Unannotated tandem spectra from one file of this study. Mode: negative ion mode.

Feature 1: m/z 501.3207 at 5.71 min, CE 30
96.861 ... 74
501.321 ... 100

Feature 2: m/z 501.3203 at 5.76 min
501.321 ... 100

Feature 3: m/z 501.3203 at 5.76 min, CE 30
501.320 ... 100

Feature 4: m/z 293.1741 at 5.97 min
293.174 ... 100

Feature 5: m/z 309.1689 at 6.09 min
309.169 ... 100

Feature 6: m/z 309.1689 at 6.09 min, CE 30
96.861 ... 23
152.081 ... 39
209.152 ... 37
309.168 ... 100

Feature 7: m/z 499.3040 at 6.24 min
499.304 ... 100

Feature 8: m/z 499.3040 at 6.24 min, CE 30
499.302 ... 100

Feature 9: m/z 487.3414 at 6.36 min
487.342 ... 100

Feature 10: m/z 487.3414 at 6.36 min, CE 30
96.859 ... 63
487.340 ... 100

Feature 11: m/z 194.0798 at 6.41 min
194.080 ... 100

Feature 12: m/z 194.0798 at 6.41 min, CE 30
179.055 ... 2
194.080 ... 100
